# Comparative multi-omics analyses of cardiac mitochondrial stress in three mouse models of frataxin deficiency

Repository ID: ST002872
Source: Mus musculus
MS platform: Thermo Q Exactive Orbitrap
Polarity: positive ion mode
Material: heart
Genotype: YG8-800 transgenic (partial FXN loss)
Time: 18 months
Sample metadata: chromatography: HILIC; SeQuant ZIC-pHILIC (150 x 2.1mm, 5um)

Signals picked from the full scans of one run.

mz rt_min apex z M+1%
171.149 0.23 1.2e6 - -
81.045 0.28 1.7e6 - -
171.149 0.50 1.1e6 - -
125.071 0.50 4.4e5 - -
81.045 0.70 1.8e6 - -
171.149 0.70 1.1e6 - -
171.149 0.86 1.0e6 - -
171.149 0.93 1.1e6 - -
171.149 1.22 1.0e6 - -
83.060 1.24 2.6e6 - -
83.060 1.42 2.6e6 - -
171.149 1.42 1.0e6 - -
83.060 1.58 2.5e6 - -
74.096 1.60 7.9e5 1 6
74.096 1.67 8.0e5 1 6
171.149 1.69 9.7e5 - -
81.045 1.71 1.8e6 - -
171.149 1.80 9.4e5 - -
393.285 1.87 7.8e6 1 23
376.259 1.87 2.9e6 1 22
434.312 1.87 6.8e5 1 21
114.091 1.98 9.7e5 - -
316.211 2.00 7.1e5 1 14
288.253 2.02 1.4e6 1 17
384.295 2.02 7.3e5 1 23
613.351 2.04 9.1e5 1 47
309.227 2.04 7.6e5 1 14
326.253 2.04 4.3e5 1 19
83.060 2.06 6.0e6 - -
238.119 2.08 6.2e5 - -
81.045 2.10 2.0e6 - -
217.107 2.10 6.0e5 - -
238.099 2.12 4.6e8 1 14
251.185 2.12 4.9e6 1 13
95.060 2.12 7.2e5 - -
273.167 2.12 6.7e5 - -
241.094 2.12 6.1e5 - -
125.015 2.14 6.0e6 1 9
220.088 2.14 3.8e6 1 16
239.097 2.14 1.8e6 - -
163.031 2.14 7.2e5 - -
167.045 2.14 5.8e5 - -
152.026 2.14 5.4e5 - -
235.090 2.14 5.3e5 - -
179.062 2.16 3.8e6 1 14
238.112 2.16 2.7e6 1 14
168.039 2.16 1.6e6 - -
238.083 2.16 1.1e6 - -
520.332 2.16 7.0e5 1 32
416.227 2.16 5.6e5 - -
189.046 2.16 5.2e5 1 22
83.060 2.19 8.2e6 - -
81.045 2.19 2.4e6 - -
114.091 2.19 1.3e6 - -
325.221 2.19 6.2e5 - -
347.203 2.19 4.9e5 - -
166.042 2.21 5.8e6 - -
254.094 2.21 2.1e6 1 17
476.306 2.21 1.2e6 1 31
207.057 2.23 1.1e7 1 13
181.059 2.23 1.3e6 1 13
165.010 2.23 4.7e5 1 13
224.083 2.25 4.0e7 1 13
432.280 2.27 2.0e6 1 21
118.086 2.27 6.3e5 - -
388.253 2.29 2.5e6 1 18
171.149 2.29 1.1e6 - -
193.143 2.29 1.0e6 1 9
344.227 2.37 2.8e6 1 15
327.201 2.37 4.3e5 1 11
118.086 2.42 6.4e5 - -
300.201 2.44 2.1e6 1 14
171.149 2.44 9.8e5 - -
283.175 2.44 9.0e5 1 13
95.060 2.46 6.2e5 - -
239.148 2.52 1.8e6 1 10
256.175 2.52 1.3e6 1 12
192.159 2.55 2.1e6 1 10
83.060 2.57 5.3e6 - -
240.078 2.59 2.1e6 1 12
221.110 2.61 7.6e7 1 13
222.109 2.61 4.7e5 - -
477.190 2.61 4.5e5 1 27
230.084 2.63 4.3e5 1 10
221.119 2.65 4.6e5 1 15
195.123 2.68 4.4e6 1 8
217.105 2.68 1.1e6 1 8
212.149 2.68 6.9e5 1 9
118.086 2.68 6.0e5 - -
221.099 2.68 4.9e5 - -
81.045 2.70 2.0e6 - -
316.248 2.70 7.9e5 1 16
138.091 2.72 8.7e5 1 9
198.052 2.74 5.7e6 1 5
181.026 2.74 5.1e6 1 5
222.052 2.74 4.6e6 1 7
244.034 2.74 1.0e6 1 8
314.232 2.74 6.6e5 1 20
239.079 2.76 2.1e6 1 4
203.008 2.76 8.2e5 1 6
83.060 2.78 5.1e6 - -
357.103 2.78 5.4e5 1 17
151.096 2.83 5.7e5 - -
360.201 2.85 8.3e5 1 19
151.096 2.87 3.3e6 1 7
288.216 2.87 3.2e6 1 16
81.045 2.87 1.9e6 - -
254.094 2.87 1.5e6 1 13
330.263 2.87 1.5e6 1 21
173.078 2.87 1.4e6 1 5
168.123 2.87 1.2e6 1 6
244.190 2.87 1.1e6 1 14
226.180 2.87 7.4e5 1 12
266.172 2.87 5.2e5 - -
286.201 2.89 4.7e5 1 15
247.166 2.91 2.9e6 1 13
124.087 2.91 2.0e6 1 7
332.243 2.91 5.5e5 1 20
253.100 2.94 5.8e5 1 12
171.149 2.96 9.2e5 - -
298.096 3.07 8.5e5 1 11
260.185 3.14 1.3e6 1 14
83.060 3.36 3.1e6 - -
123.055 3.38 2.0e7 1 7
202.180 3.38 3.3e6 1 12
158.154 3.38 4.4e5 - -
171.149 3.45 9.4e5 - -
302.196 3.47 8.0e5 1 16
153.066 3.54 4.4e5 1 8
96.044 3.63 5.8e5 1 5
81.045 3.65 1.8e6 - -
171.149 3.65 9.6e5 - -
171.149 3.83 8.9e5 - -
83.060 3.88 2.6e6 - -
83.060 4.01 2.7e6 - -
81.045 4.01 1.8e6 - -
171.149 4.24 8.8e5 - -
83.060 4.38 2.7e6 - -
81.045 4.40 1.8e6 - -
95.060 4.40 6.9e5 - -
246.170 4.47 5.2e5 1 15
144.982 4.49 7.5e5 1 4
171.149 4.51 8.7e5 - -
130.159 4.60 2.0e6 1 9
81.045 4.87 1.8e6 - -
171.149 4.87 9.4e5 - -
257.099 4.92 7.3e5 1 10
235.117 4.92 5.0e5 1 11
217.107 4.92 5.0e5 1 10
252.144 4.92 4.9e5 1 10
150.112 4.94 1.4e6 1 6
247.166 4.94 1.0e6 - -
83.060 5.08 2.5e6 - -
232.154 5.26 1.5e7 1 12
160.133 5.30 4.9e5 1 9
83.060 5.34 4.1e6 1 5
268.104 5.36 2.6e7 1 11
123.055 5.36 1.0e6 - -
83.060 5.41 3.9e6 1 5
118.086 5.41 1.3e6 - -
136.062 5.52 8.1e6 1 6
180.138 5.52 8.4e5 1 11
81.045 5.58 1.6e6 - -
236.164 5.61 5.5e5 1 15
114.066 5.81 2.4e7 1 5
83.060 5.81 2.5e6 - -
227.125 5.81 2.2e6 1 8
136.048 5.81 1.7e6 1 4
123.055 5.81 1.0e6 - -
172.119 5.81 6.7e5 1 7
210.133 5.97 4.5e5 1 8
146.117 6.01 5.2e6 1 8
165.051 6.03 7.5e5 - -
230.139 6.03 4.6e5 1 13
83.060 6.08 3.4e6 - -
114.091 6.08 7.9e5 - -
218.139 6.10 9.1e6 1 11
83.060 6.14 4.5e6 - -
241.154 6.19 3.4e6 1 12
81.045 6.21 1.6e6 - -
83.060 6.25 5.1e6 - -
230.152 6.25 8.3e5 - -
457.301 6.25 7.7e5 1 24
229.154 6.27 1.1e8 1 12
251.136 6.27 1.6e6 1 13
114.091 6.27 8.6e5 - -
229.164 6.31 7.3e5 1 10
159.028 6.31 5.4e5 - -
83.060 6.36 4.2e6 - -
137.046 6.42 2.6e6 1 5
159.028 6.42 1.5e6 1 5
118.122 6.60 7.5e5 1 7
128.953 6.60 5.7e5 - -
165.051 6.65 1.1e6 - -
76.076 6.65 5.9e5 - -
118.086 6.67 1.4e6 - -
144.102 6.67 1.0e6 1 8
132.102 6.71 9.8e5 - -
262.164 6.76 4.4e6 1 12
81.045 6.76 1.4e6 - -
